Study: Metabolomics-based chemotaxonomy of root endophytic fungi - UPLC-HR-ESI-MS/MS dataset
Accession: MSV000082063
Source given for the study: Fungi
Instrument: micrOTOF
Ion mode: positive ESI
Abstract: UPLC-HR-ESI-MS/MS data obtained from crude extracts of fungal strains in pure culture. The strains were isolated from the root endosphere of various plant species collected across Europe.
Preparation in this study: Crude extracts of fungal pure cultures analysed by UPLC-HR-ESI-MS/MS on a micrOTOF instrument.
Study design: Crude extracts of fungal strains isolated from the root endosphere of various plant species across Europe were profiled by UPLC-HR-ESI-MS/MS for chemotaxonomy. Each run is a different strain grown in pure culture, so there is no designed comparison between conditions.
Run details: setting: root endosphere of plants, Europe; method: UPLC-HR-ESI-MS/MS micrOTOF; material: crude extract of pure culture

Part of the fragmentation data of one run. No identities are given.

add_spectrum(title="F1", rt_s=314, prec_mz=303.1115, Mz=np.array([227.033, 227.023, 151.138, 147.021, 147.013, 133.112, 130.075, 113.069, 113.062, 113.055, 109.106, 105.071, 105.065, 97.029, 97.023, 95.087, 95.081, 95.074]), y=np.array([30.2, 32.6, 29.1, 29.1, 30.2, 30.2, 29.1, 54.6, 100.0, 83.7, 30.2, 30.2, 33.7, 43.0, 27.9, 34.9, 66.3, 50.0]))

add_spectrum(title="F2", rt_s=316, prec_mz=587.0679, Mz=np.array([457.003, 411.762, 411.685, 411.659, 314.925, 314.914, 261.042, 261.032, 261.021, 213.063, 198.113, 198.104, 183.088, 183.079, 175.124, 157.082, 157.074, 127.072]), y=np.array([33.3, 79.2, 100.0, 79.2, 32.3, 30.2, 32.3, 49.0, 34.4, 29.2, 43.8, 42.7, 28.1, 32.3, 30.2, 34.4, 31.2, 28.1]))

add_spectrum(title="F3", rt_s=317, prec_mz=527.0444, Mz=np.array([411.762, 411.736, 411.685, 411.659, 343.108, 341.017, 334.039, 282.127, 261.032, 254.162, 187.157, 179.096, 169.117, 161.128, 151.107, 145.087, 134.096, 133.127]), y=np.array([35.3, 41.2, 76.5, 100.0, 27.2, 31.6, 19.1, 21.3, 19.1, 28.7, 18.4, 19.1, 36.8, 22.8, 29.4, 19.8, 20.6, 25.0]))

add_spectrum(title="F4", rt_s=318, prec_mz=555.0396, Mz=np.array([526.053, 526.039, 411.762, 411.685, 411.659, 315.105, 315.094, 309.024, 297.030, 237.123, 237.113, 234.082, 228.067, 223.060, 223.050, 220.987, 220.978, 153.049]), y=np.array([25.0, 33.0, 72.0, 100.0, 88.0, 37.0, 32.0, 28.0, 26.0, 30.0, 33.0, 27.0, 25.0, 29.0, 38.0, 30.0, 29.0, 33.0]))

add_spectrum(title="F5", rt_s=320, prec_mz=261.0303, Mz=np.array([231.041, 231.031, 231.021, 194.031, 194.022, 194.014, 175.015, 175.006, 142.073, 142.066, 142.058, 121.059, 121.052, 117.068, 117.061, 112.132, 98.972, 98.965]), y=np.array([80.4, 100.0, 78.3, 56.5, 97.8, 80.4, 67.4, 56.5, 58.7, 52.2, 56.5, 63.0, 60.9, 65.2, 73.9, 63.0, 58.7, 73.9]))

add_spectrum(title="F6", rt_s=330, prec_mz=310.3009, Mz=np.array([247.054, 219.169, 216.189, 216.180, 209.114, 209.105, 202.039, 201.074, 201.065, 201.056, 175.032, 175.023, 168.078, 121.101, 117.075, 113.989, 97.104, 97.098]), y=np.array([60.8, 64.7, 70.6, 74.5, 78.4, 54.9, 56.9, 58.8, 62.7, 58.8, 94.1, 100.0, 56.9, 58.8, 60.8, 52.9, 56.9, 74.5]))

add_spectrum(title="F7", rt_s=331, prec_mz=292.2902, Mz=np.array([176.041, 151.107, 151.099, 133.105, 133.098, 126.979, 124.968, 121.080, 115.964, 115.957, 109.113, 102.130, 102.124, 102.117, 95.093, 95.087, 95.081, 95.074]), y=np.array([71.7, 83.3, 90.0, 73.3, 63.3, 63.3, 58.3, 68.3, 61.7, 55.0, 65.0, 58.3, 100.0, 80.0, 55.0, 85.0, 91.7, 71.7]))

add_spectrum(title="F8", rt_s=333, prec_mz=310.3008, Mz=np.array([293.091, 215.135, 215.126, 165.037, 165.029, 161.039, 161.031, 155.123, 155.115, 155.107, 155.099, 121.101, 121.094, 121.087, 119.083, 119.076, 95.087, 95.081]), y=np.array([44.7, 51.8, 42.8, 55.4, 50.0, 46.4, 48.2, 41.1, 85.7, 100.0, 64.3, 67.9, 80.4, 41.1, 44.7, 46.4, 60.7, 64.3]))

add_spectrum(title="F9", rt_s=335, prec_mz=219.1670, Mz=np.array([168.078, 159.110, 155.899, 154.057, 134.103, 128.076, 123.101, 112.045, 109.093, 103.056, 101.951, 95.074, 95.068, 95.062]), y=np.array([72.7, 78.8, 48.5, 69.7, 81.8, 66.7, 72.7, 81.8, 72.7, 100.0, 81.8, 57.6, 84.9, 60.6]))

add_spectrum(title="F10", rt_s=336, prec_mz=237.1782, Mz=np.array([218.108, 218.098, 159.086, 159.078, 128.090, 128.083, 107.086, 107.079, 103.955, 103.948, 102.137, 102.130, 102.124, 102.117, 102.111, 99.028, 97.969, 97.963]), y=np.array([11.6, 11.6, 11.3, 9.3, 9.3, 9.6, 10.9, 10.9, 12.2, 12.6, 48.0, 85.7, 100.0, 66.6, 22.2, 11.9, 13.2, 9.6]))

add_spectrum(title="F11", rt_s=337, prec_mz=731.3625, Mz=np.array([672.382, 649.880, 649.848, 411.762, 411.685, 411.659, 316.008, 315.996, 219.178, 219.169, 219.159, 201.011, 163.125, 163.117, 133.105, 121.108, 121.101, 121.094]), y=np.array([32.7, 69.2, 57.7, 69.2, 73.1, 100.0, 31.7, 30.8, 28.9, 56.7, 53.9, 28.9, 27.9, 29.8, 35.6, 57.7, 67.3, 42.3]))

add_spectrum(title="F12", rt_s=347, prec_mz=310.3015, Mz=np.array([219.094, 209.022, 187.131, 166.099, 157.098, 147.059, 133.090, 125.025, 123.052, 113.989, 110.097, 107.086, 105.026, 102.124]), y=np.array([92.1, 100.0, 71.0, 63.1, 60.5, 76.3, 92.1, 71.0, 55.3, 71.0, 60.5, 73.7, 84.2, 86.9]))

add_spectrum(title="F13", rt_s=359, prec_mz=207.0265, Mz=np.array([196.970, 192.989, 188.995, 162.939, 123.052, 109.033, 105.071, 95.087, 95.081, 95.074]), y=np.array([75.0, 82.1, 64.3, 67.9, 78.6, 100.0, 96.4, 57.1, 89.3, 57.1]))

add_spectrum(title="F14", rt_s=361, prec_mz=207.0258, Mz=np.array([198.990, 191.000, 178.960, 154.080, 148.054, 118.993, 118.937, 117.020, 115.049, 107.086, 105.065, 95.093, 95.087, 95.081]), y=np.array([67.4, 46.5, 69.8, 55.8, 74.4, 79.1, 79.1, 62.8, 58.2, 41.9, 90.7, 62.8, 100.0, 65.1]))

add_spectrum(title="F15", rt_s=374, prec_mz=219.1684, Mz=np.array([191.000, 181.065, 165.985, 152.053, 134.015, 131.083, 121.108, 121.066, 116.965, 114.981, 105.065, 94.975]), y=np.array([100.0, 41.8, 43.6, 41.8, 52.7, 43.6, 50.9, 56.3, 45.5, 36.4, 54.5, 43.6]))

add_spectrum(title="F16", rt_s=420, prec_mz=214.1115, Mz=np.array([187.888, 140.947, 129.062, 126.057, 125.061, 116.053, 109.080, 104.052, 102.124, 99.979, 99.972, 95.093, 95.087, 95.081, 95.074]), y=np.array([100.0, 59.3, 59.3, 37.3, 44.1, 33.9, 45.8, 33.9, 40.7, 32.2, 23.7, 23.7, 61.0, 66.1, 30.5]))

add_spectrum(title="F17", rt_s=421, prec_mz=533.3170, Mz=np.array([533.318, 411.762, 411.685, 411.659, 323.001, 315.162, 281.221, 281.211, 277.168, 265.162, 232.123, 232.113, 227.214, 177.045, 175.141, 175.132, 157.066, 111.086]), y=np.array([94.1, 71.4, 76.2, 100.0, 40.5, 39.3, 51.2, 50.0, 44.0, 42.9, 48.8, 47.6, 39.3, 40.5, 42.9, 58.4, 39.3, 47.6]))

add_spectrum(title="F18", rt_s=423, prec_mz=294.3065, Mz=np.array([160.113, 149.076, 144.949, 144.102, 144.094, 135.120, 135.113, 135.106, 121.108, 121.101, 121.094, 119.083, 107.086, 101.010, 95.093, 95.087, 95.081, 95.074]), y=np.array([47.0, 54.5, 43.9, 48.5, 50.0, 56.1, 83.3, 54.5, 57.6, 98.5, 77.3, 48.5, 43.9, 54.5, 66.7, 92.4, 100.0, 54.5]))

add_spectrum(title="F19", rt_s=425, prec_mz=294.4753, Mz=np.array([232.026, 215.079, 215.070, 204.020, 158.143, 147.082, 147.075, 121.108, 121.101, 121.094, 121.087, 115.957, 98.978, 98.972, 98.965, 97.104, 97.098, 97.091]), y=np.array([52.4, 49.2, 37.7, 39.4, 47.5, 37.7, 42.6, 37.7, 93.5, 95.1, 42.6, 39.4, 45.9, 65.6, 42.6, 73.8, 100.0, 59.0]))

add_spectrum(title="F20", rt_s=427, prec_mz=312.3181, Mz=np.array([254.091, 248.233, 238.239, 236.107, 175.090, 158.103, 154.151, 143.082, 141.046, 130.974, 123.115, 112.988, 107.053, 102.117, 95.087, 95.081, 95.074]), y=np.array([82.5, 52.5, 80.0, 47.5, 85.0, 72.5, 85.0, 50.0, 67.5, 75.0, 72.5, 62.5, 72.5, 87.5, 75.0, 100.0, 57.5]))

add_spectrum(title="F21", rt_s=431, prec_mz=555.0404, Mz=np.array([546.970, 542.050, 526.068, 486.029, 421.159, 411.762, 411.685, 411.659, 361.041, 356.062, 355.200, 324.006, 302.141, 285.069, 257.932, 250.781, 215.089, 102.124]), y=np.array([36.2, 18.1, 21.6, 27.6, 27.6, 41.4, 100.0, 82.8, 31.9, 29.3, 25.0, 25.9, 25.0, 25.0, 19.0, 23.3, 17.2, 25.0]))

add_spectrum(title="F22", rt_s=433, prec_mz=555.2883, Mz=np.array([465.240, 453.155, 436.068, 436.055, 419.726, 419.713, 418.062, 418.049, 411.762, 411.736, 411.685, 411.659, 407.277, 393.250, 222.112, 222.103, 222.093, 99.073]), y=np.array([16.2, 19.4, 16.9, 16.9, 19.4, 20.0, 19.4, 22.5, 25.0, 20.0, 100.0, 62.5, 16.2, 19.4, 17.5, 30.0, 25.0, 18.8]))

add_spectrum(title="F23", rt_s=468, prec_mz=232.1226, Mz=np.array([164.980, 157.106, 147.993, 135.926, 123.094, 116.951, 105.071]), y=np.array([62.2, 86.5, 100.0, 56.7, 78.4, 86.5, 72.9]))

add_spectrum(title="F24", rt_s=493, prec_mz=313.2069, Mz=np.array([213.156, 199.133, 197.131, 184.112, 183.105, 173.129, 171.105, 169.092, 159.102, 157.106, 144.094, 135.106, 133.098, 131.083, 117.068, 105.065, 102.124, 95.081]), y=np.array([26.2, 29.4, 32.3, 31.3, 42.5, 43.0, 74.8, 53.8, 47.7, 56.5, 28.0, 41.1, 38.8, 53.8, 51.9, 54.2, 100.0, 31.3]))

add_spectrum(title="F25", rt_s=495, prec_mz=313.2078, Mz=np.array([227.186, 213.156, 211.139, 199.142, 197.131, 175.116, 171.105, 171.022, 160.121, 159.118, 157.090, 155.075, 154.065, 135.113, 119.083, 117.997, 117.068, 102.124]), y=np.array([53.9, 49.2, 69.2, 44.6, 50.8, 60.0, 55.4, 46.1, 52.3, 56.9, 96.9, 76.9, 53.9, 44.6, 100.0, 55.4, 56.9, 80.0]))

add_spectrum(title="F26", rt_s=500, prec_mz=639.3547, Mz=np.array([527.190, 515.300, 494.297, 493.309, 411.762, 411.685, 411.659, 342.238, 334.248, 325.161, 318.224, 290.239, 232.123, 216.114, 103.089]), y=np.array([39.6, 44.6, 37.6, 32.7, 47.5, 91.1, 59.4, 37.6, 45.6, 36.6, 31.7, 49.5, 100.0, 65.3, 43.6]))

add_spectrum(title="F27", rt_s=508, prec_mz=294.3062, Mz=np.array([249.184, 179.105, 151.138, 133.090, 131.105, 128.011, 124.118, 117.956, 116.958, 115.964, 102.124, 99.073, 99.066, 95.081]), y=np.array([45.9, 100.0, 78.4, 78.4, 64.8, 56.7, 83.8, 81.1, 72.9, 97.3, 54.1, 59.5, 43.2, 43.2]))

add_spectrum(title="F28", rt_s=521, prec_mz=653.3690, Mz=np.array([653.365, 649.880, 649.847, 512.306, 411.762, 411.685, 411.659, 374.290, 275.247, 275.236, 275.226, 247.123, 247.113, 232.123, 232.113, 164.075, 164.067, 156.065]), y=np.array([100.0, 60.8, 48.0, 42.4, 60.8, 64.0, 86.4, 45.6, 44.0, 67.2, 62.4, 48.8, 48.0, 52.0, 52.8, 46.4, 53.6, 44.0]))

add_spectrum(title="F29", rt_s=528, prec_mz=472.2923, Mz=np.array([436.254, 411.762, 411.685, 411.659, 342.167, 324.143, 316.143, 298.136, 291.159, 275.110, 274.099, 248.093, 247.123, 230.067, 203.105, 190.071, 109.093, 102.124]), y=np.array([40.0, 43.3, 60.0, 100.0, 35.0, 75.8, 68.3, 23.3, 24.2, 27.5, 89.2, 92.5, 35.8, 41.7, 31.7, 28.3, 22.5, 91.7]))

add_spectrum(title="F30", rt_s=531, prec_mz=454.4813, Mz=np.array([411.762, 411.685, 411.672, 411.659, 342.179, 342.167, 342.155, 327.180, 327.169, 285.058, 255.023, 253.180, 253.170, 197.060, 164.132, 135.106, 135.076, 135.069]), y=np.array([65.4, 100.0, 30.8, 84.6, 40.4, 51.0, 31.7, 33.6, 28.9, 35.6, 31.7, 27.9, 26.9, 27.9, 28.9, 26.9, 35.6, 29.8]))

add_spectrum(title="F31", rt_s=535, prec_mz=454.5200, Mz=np.array([439.377, 439.364, 423.299, 411.762, 411.736, 411.685, 411.659, 381.289, 313.259, 313.248, 294.212, 285.036, 265.007, 248.093, 248.083, 248.073, 151.006, 138.052]), y=np.array([25.9, 32.4, 28.7, 48.1, 33.3, 88.9, 100.0, 27.8, 34.3, 31.5, 31.5, 30.6, 34.3, 59.3, 78.7, 50.9, 29.6, 26.9]))

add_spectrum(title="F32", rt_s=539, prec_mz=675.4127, Mz=np.array([649.977, 649.847, 411.762, 411.685, 411.659, 302.252, 301.237, 232.123, 220.091, 193.103, 179.105, 172.103, 164.059, 155.075, 147.075, 130.053, 101.074, 101.067]), y=np.array([34.7, 66.8, 30.2, 30.2, 27.2, 25.3, 37.0, 100.0, 30.6, 27.9, 25.7, 46.0, 33.2, 67.5, 26.8, 51.7, 26.4, 27.5]))

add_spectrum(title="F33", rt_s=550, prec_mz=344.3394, Mz=np.array([344.344, 300.267, 283.976, 227.023, 210.116, 195.103, 182.873, 178.952, 167.979, 149.131, 123.031, 120.097, 102.092, 95.099, 95.093]), y=np.array([100.0, 18.5, 11.0, 12.5, 11.5, 11.0, 15.5, 33.0, 12.0, 18.0, 22.0, 82.5, 93.0, 13.0, 13.5]))

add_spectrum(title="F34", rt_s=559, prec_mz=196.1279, Mz=np.array([194.155, 194.146, 155.899, 146.106, 110.978, 110.972, 110.965, 99.972, 99.966, 99.960]), y=np.array([62.1, 65.5, 41.4, 31.0, 37.9, 93.1, 65.5, 55.2, 100.0, 79.3]))

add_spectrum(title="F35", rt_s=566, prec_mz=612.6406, Mz=np.array([539.333, 418.946, 411.762, 411.685, 411.659, 386.203, 371.237, 314.204, 286.153, 214.140, 209.105, 196.125, 186.108, 168.094, 158.119, 151.045, 138.097]), y=np.array([23.3, 22.3, 21.4, 44.7, 21.9, 18.9, 32.0, 31.1, 54.8, 100.0, 22.8, 75.7, 86.4, 74.8, 32.5, 26.7, 19.4]))

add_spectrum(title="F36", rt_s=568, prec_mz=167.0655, Mz=np.array([155.883, 125.110, 120.083, 120.076, 120.069, 120.062, 105.078, 105.071, 105.065, 105.058, 95.062, 95.056, 95.050, 95.043]), y=np.array([34.3, 22.9, 40.0, 82.9, 85.7, 37.1, 22.9, 74.3, 100.0, 60.0, 25.7, 54.3, 60.0, 25.7]))

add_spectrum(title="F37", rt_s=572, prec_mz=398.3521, Mz=np.array([338.325, 310.287, 297.347, 209.132, 209.123, 197.113, 146.052, 145.010, 133.068, 133.061, 133.054, 123.052, 123.045, 120.090, 120.083, 119.097, 119.090, 105.065]), y=np.array([47.1, 39.7, 41.2, 50.0, 44.1, 48.5, 38.2, 47.1, 75.0, 100.0, 61.8, 50.0, 48.5, 41.2, 44.1, 38.2, 44.1, 44.1]))

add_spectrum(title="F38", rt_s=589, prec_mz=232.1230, Mz=np.array([175.982, 141.023, 131.083, 129.062]), y=np.array([100.0, 100.0, 69.7, 84.9]))

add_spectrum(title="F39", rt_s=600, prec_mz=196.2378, Mz=np.array([177.223, 126.036, 116.060, 107.040]), y=np.array([29.0, 100.0, 74.2, 96.8]))

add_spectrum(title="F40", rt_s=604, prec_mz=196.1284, Mz=np.array([190.071, 167.091, 167.083, 154.065, 154.057, 126.086, 126.078, 126.071, 118.094, 118.087, 118.080, 107.053, 96.948, 96.941, 96.935, 95.050, 95.043, 95.037]), y=np.array([44.4, 81.5, 85.2, 74.1, 66.7, 44.4, 92.6, 100.0, 81.5, 100.0, 55.6, 55.6, 40.7, 74.1, 70.4, 77.8, 92.6, 48.1]))

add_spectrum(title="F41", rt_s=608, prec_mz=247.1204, Mz=np.array([172.111, 145.094, 114.947, 112.988, 108.041, 102.117]), y=np.array([77.1, 91.4, 51.4, 48.6, 77.1, 100.0]))

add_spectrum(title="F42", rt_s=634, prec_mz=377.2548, Mz=np.array([296.308, 261.165, 212.035, 181.031, 176.142, 162.129, 161.055, 161.047, 159.110, 133.105, 133.098, 124.139, 124.132, 124.125, 114.098, 114.091, 110.097, 107.086]), y=np.array([62.8, 79.1, 62.8, 62.8, 76.8, 67.4, 67.4, 74.4, 62.8, 83.7, 72.1, 72.1, 100.0, 65.1, 93.0, 67.4, 62.8, 76.8]))

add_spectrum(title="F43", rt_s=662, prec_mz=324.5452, Mz=np.array([273.175, 221.091, 204.075, 196.027, 193.006, 192.063, 186.212, 158.974, 149.138, 142.998, 133.098, 102.130]), y=np.array([42.1, 26.3, 39.5, 34.2, 36.8, 30.3, 100.0, 31.6, 39.5, 27.6, 40.8, 35.5]))

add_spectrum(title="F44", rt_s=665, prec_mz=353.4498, Mz=np.array([224.028, 224.019, 214.233, 214.223, 123.122, 123.115, 123.108, 111.106, 110.104, 110.097, 109.106, 109.100, 109.093, 95.093, 95.087, 95.081, 95.074, 95.068]), y=np.array([66.9, 66.1, 40.7, 47.5, 35.6, 55.1, 46.6, 28.8, 39.0, 44.1, 31.3, 47.5, 35.6, 32.2, 72.9, 100.0, 88.1, 38.1]))

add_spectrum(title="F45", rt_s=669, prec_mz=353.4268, Mz=np.array([254.020, 222.046, 222.036, 222.027, 121.108, 121.101, 121.094, 107.086, 107.079, 98.102, 97.110, 97.104, 97.098, 97.091, 95.093, 95.087, 95.081, 95.074]), y=np.array([33.0, 41.6, 58.3, 48.3, 67.0, 98.1, 79.9, 41.1, 38.7, 32.1, 49.3, 66.0, 66.5, 40.2, 48.3, 74.7, 100.0, 76.6]))

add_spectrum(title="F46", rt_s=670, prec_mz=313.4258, Mz=np.array([211.121, 211.111, 174.931, 151.029, 145.087, 123.129, 123.122, 123.115, 115.964, 115.957, 102.137, 102.130, 102.124, 102.117, 102.111, 95.093, 95.087, 95.081]), y=np.array([15.8, 17.8, 16.4, 17.8, 17.1, 15.1, 24.7, 18.5, 21.2, 24.0, 21.9, 67.1, 100.0, 68.5, 16.4, 21.2, 33.6, 30.8]))

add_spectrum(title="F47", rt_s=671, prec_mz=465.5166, Mz=np.array([411.762, 411.685, 411.659, 331.791, 254.952, 243.285, 243.275, 212.155, 212.146, 209.059, 209.049, 189.083, 186.949, 171.130, 171.121, 156.987, 135.128, 121.094]), y=np.array([58.3, 87.5, 100.0, 29.2, 31.2, 29.2, 30.2, 43.8, 51.0, 31.2, 33.3, 30.2, 34.4, 32.3, 34.4, 33.3, 31.2, 32.3]))

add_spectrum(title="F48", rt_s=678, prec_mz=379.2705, Mz=np.array([252.181, 252.171, 252.161, 213.991, 213.982, 135.113, 122.103, 121.101, 121.094, 108.074, 107.092, 107.086, 107.079, 97.098, 95.087, 95.081, 95.074, 95.068]), y=np.array([36.4, 40.3, 30.1, 30.7, 31.2, 34.1, 30.7, 35.8, 32.4, 27.3, 31.8, 44.3, 27.8, 29.0, 60.2, 100.0, 81.8, 31.2]))

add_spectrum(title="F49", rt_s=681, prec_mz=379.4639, Mz=np.array([216.002, 215.993, 213.156, 163.157, 163.149, 163.141, 157.098, 157.090, 157.082, 136.119, 136.111, 136.104, 121.094, 102.124, 95.093, 95.087, 95.081, 95.074]), y=np.array([46.6, 45.6, 35.9, 32.0, 39.8, 34.0, 61.2, 80.6, 59.2, 51.5, 73.8, 46.6, 32.0, 32.0, 47.6, 79.6, 100.0, 59.2]))

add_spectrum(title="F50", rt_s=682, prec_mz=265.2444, Mz=np.array([245.031, 227.866, 112.025, 110.104, 95.087, 95.081]), y=np.array([100.0, 38.7, 77.4, 58.1, 45.2, 38.7]))

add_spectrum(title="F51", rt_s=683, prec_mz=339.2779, Mz=np.array([326.067, 324.349, 296.319, 282.309, 228.038, 174.956, 162.995, 161.967, 160.999, 160.025, 159.006, 158.982, 156.987, 147.105, 140.985, 133.076, 97.098, 97.091]), y=np.array([31.7, 51.7, 50.0, 50.0, 36.7, 100.0, 40.0, 55.0, 48.3, 41.7, 46.7, 45.0, 51.7, 33.3, 41.7, 40.0, 40.0, 41.7]))

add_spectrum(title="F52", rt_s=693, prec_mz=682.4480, Mz=np.array([666.646, 649.847, 428.239, 411.762, 411.685, 411.659, 355.056, 328.192, 282.266, 237.074, 229.162, 228.154, 221.082, 210.144, 196.125, 100.118, 100.112, 100.106]), y=np.array([21.4, 37.5, 26.0, 29.2, 29.2, 33.3, 47.9, 40.6, 22.9, 25.0, 27.1, 78.1, 51.6, 100.0, 34.4, 27.6, 39.6, 30.2]))

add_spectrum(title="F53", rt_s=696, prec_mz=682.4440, Mz=np.array([666.663, 649.977, 649.880, 649.847, 620.621, 441.256, 411.762, 411.685, 411.659, 328.226, 252.262, 221.204, 210.144, 210.134, 154.120, 109.106, 109.100, 109.093]), y=np.array([37.0, 47.8, 73.9, 65.2, 38.0, 39.1, 65.2, 56.5, 100.0, 37.0, 42.4, 37.0, 39.1, 35.9, 45.7, 35.9, 73.9, 70.7]))

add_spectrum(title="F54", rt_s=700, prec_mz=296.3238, Mz=np.array([219.178, 217.002, 214.000, 200.993, 199.896, 198.999, 183.019, 178.129, 167.979, 159.993, 157.991, 156.987, 155.004, 139.992, 137.963]), y=np.array([30.8, 100.0, 35.6, 34.6, 48.1, 30.8, 71.1, 38.5, 30.8, 26.9, 24.0, 95.2, 69.2, 28.9, 26.9]))

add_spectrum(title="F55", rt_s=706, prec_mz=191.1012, Mz=np.array([155.883, 126.950, 115.056, 108.034, 106.909]), y=np.array([22.9, 25.7, 82.9, 68.6, 100.0]))

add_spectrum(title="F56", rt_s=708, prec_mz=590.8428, Mz=np.array([551.480, 425.248, 425.235, 425.222, 411.762, 411.685, 411.659, 339.236, 339.155, 337.286, 314.936, 248.053, 247.064, 247.054, 247.044, 137.136, 137.128, 97.098]), y=np.array([32.0, 31.0, 54.0, 50.0, 100.0, 80.0, 64.0, 38.0, 31.0, 33.0, 31.0, 34.0, 46.0, 59.0, 33.0, 31.0, 40.0, 35.0]))

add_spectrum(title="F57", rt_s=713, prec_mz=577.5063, Mz=np.array([411.762, 411.685, 411.659, 339.389, 339.166, 339.155, 339.143, 243.205, 242.275, 135.113, 135.106, 135.098, 119.090, 119.083, 119.076, 99.111, 99.104, 97.098]), y=np.array([53.3, 66.7, 100.0, 31.7, 35.0, 55.8, 39.2, 31.7, 33.3, 67.5, 75.8, 37.5, 39.2, 49.2, 39.2, 30.8, 37.5, 43.3]))

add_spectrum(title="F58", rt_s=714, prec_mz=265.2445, Mz=np.array([228.000, 227.866, 222.036, 221.989, 199.986, 173.966, 169.993, 121.094, 107.073, 97.104, 97.098, 97.091]), y=np.array([94.3, 45.7, 74.3, 62.8, 97.1, 71.4, 100.0, 74.3, 100.0, 60.0, 74.3, 34.3]))

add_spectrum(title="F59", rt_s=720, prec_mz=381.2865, Mz=np.array([322.339, 234.014, 171.063, 156.987, 156.979, 156.971, 137.024, 137.017, 110.110, 110.104, 109.106, 109.100, 109.093, 102.124, 102.117, 102.111, 98.102, 95.081]), y=np.array([56.6, 56.6, 56.6, 77.3, 100.0, 52.8, 69.8, 52.8, 62.3, 77.3, 58.5, 77.3, 52.8, 71.7, 90.6, 69.8, 64.2, 52.8]))

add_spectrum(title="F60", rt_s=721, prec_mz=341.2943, Mz=np.array([241.229, 241.219, 160.974, 160.966, 121.101, 121.094, 109.106, 109.100, 109.093, 109.086, 97.104, 97.098, 95.105, 95.099, 95.093, 95.087, 95.081, 95.074]), y=np.array([23.3, 31.6, 30.1, 30.1, 27.8, 27.1, 66.2, 100.0, 78.2, 23.3, 36.1, 35.3, 26.3, 39.1, 44.4, 60.9, 69.9, 50.4]))

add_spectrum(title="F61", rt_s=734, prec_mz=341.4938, Mz=np.array([184.206, 184.198, 184.189, 171.970, 164.149, 164.141, 162.979, 162.971, 162.963, 155.899, 137.128, 137.121, 97.104, 97.098, 97.091, 95.087, 95.081, 95.074]), y=np.array([48.1, 66.7, 44.4, 33.3, 44.4, 48.1, 35.2, 57.4, 42.6, 29.6, 46.3, 42.6, 72.2, 100.0, 61.1, 37.0, 51.9, 29.6]))

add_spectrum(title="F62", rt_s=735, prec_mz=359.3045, Mz=np.array([125.125, 125.118, 123.108, 123.101, 109.100, 109.093, 107.079, 97.116, 97.110, 97.104, 97.098, 96.086, 95.099, 95.093, 95.087, 95.081, 95.074, 95.068]), y=np.array([14.1, 15.6, 18.1, 14.1, 16.1, 18.6, 12.6, 14.6, 36.7, 43.7, 22.6, 12.6, 18.1, 46.2, 86.4, 100.0, 70.4, 25.6]))

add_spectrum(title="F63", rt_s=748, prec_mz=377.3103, Mz=np.array([253.180, 226.153, 208.132, 199.142, 171.113, 160.113, 159.110, 157.098, 157.019, 155.083, 121.101, 109.100, 107.092, 102.124, 97.104, 97.098, 95.087, 95.081]), y=np.array([21.6, 16.8, 16.8, 24.5, 26.0, 30.3, 59.6, 100.0, 15.9, 26.4, 36.1, 19.2, 22.6, 37.0, 16.8, 19.2, 19.2, 24.0]))

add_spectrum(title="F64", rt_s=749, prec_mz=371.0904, Mz=np.array([312.888, 312.866, 284.972, 277.020, 267.006, 259.239, 250.962, 149.123, 114.098, 102.124]), y=np.array([37.2, 37.2, 48.8, 100.0, 74.4, 65.1, 37.2, 76.8, 86.0, 55.8]))

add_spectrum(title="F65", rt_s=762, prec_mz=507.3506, Mz=np.array([507.344, 468.355, 418.361, 411.762, 411.685, 411.659, 313.214, 240.233, 215.145, 215.135, 199.026, 181.022, 159.102, 118.121, 111.079, 111.072, 109.106, 109.100]), y=np.array([65.6, 33.3, 30.2, 100.0, 100.0, 79.2, 33.3, 31.2, 30.2, 41.7, 31.2, 29.2, 30.2, 31.2, 29.2, 31.2, 50.0, 57.3]))

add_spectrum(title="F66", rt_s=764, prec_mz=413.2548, Mz=np.array([411.685, 411.659, 352.273, 351.273, 311.295, 295.281, 252.978, 241.002, 192.107, 191.114, 190.009, 185.113, 183.974, 159.985, 158.982, 156.987, 127.036, 109.100]), y=np.array([84.9, 30.3, 24.2, 67.4, 23.5, 26.5, 100.0, 18.2, 23.5, 18.2, 24.2, 18.2, 19.7, 25.8, 28.8, 47.7, 19.7, 20.5]))

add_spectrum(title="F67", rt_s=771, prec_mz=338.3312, Mz=np.array([125.096, 125.089, 109.100, 109.093, 100.087, 100.080, 100.074, 100.068, 100.061, 97.110, 97.104, 97.098, 97.091, 95.099, 95.093, 95.087, 95.081, 95.074]), y=np.array([45.7, 42.1, 39.3, 33.6, 33.6, 45.0, 55.0, 63.6, 37.1, 37.1, 62.2, 79.3, 45.7, 35.7, 72.1, 100.0, 86.4, 37.1]))

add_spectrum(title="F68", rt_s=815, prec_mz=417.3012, Mz=np.array([414.292, 413.310, 412.007, 411.762, 411.685, 411.659, 379.307, 378.318, 340.360, 255.205, 252.958, 242.038, 241.041, 219.094, 158.990, 149.123]), y=np.array([16.1, 17.9, 14.3, 75.0, 85.7, 100.0, 15.2, 39.3, 25.0, 17.0, 17.0, 17.0, 15.2, 30.3, 30.3, 27.7]))

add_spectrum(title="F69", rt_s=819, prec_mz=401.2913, Mz=np.array([399.280, 397.328, 380.285, 359.209, 312.888, 312.866, 191.070]), y=np.array([53.9, 92.3, 53.9, 69.2, 46.1, 61.5, 100.0]))

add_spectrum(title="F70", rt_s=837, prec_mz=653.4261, Mz=np.array([653.430, 649.880, 649.847, 470.378, 470.364, 411.762, 411.685, 411.659, 323.286, 167.140, 120.090, 120.083, 120.076, 119.090, 119.083, 119.076, 102.137, 95.087]), y=np.array([28.8, 30.3, 39.4, 27.3, 26.5, 45.5, 42.4, 100.0, 27.3, 25.8, 31.8, 47.7, 31.1, 43.2, 58.3, 33.3, 31.8, 26.5]))
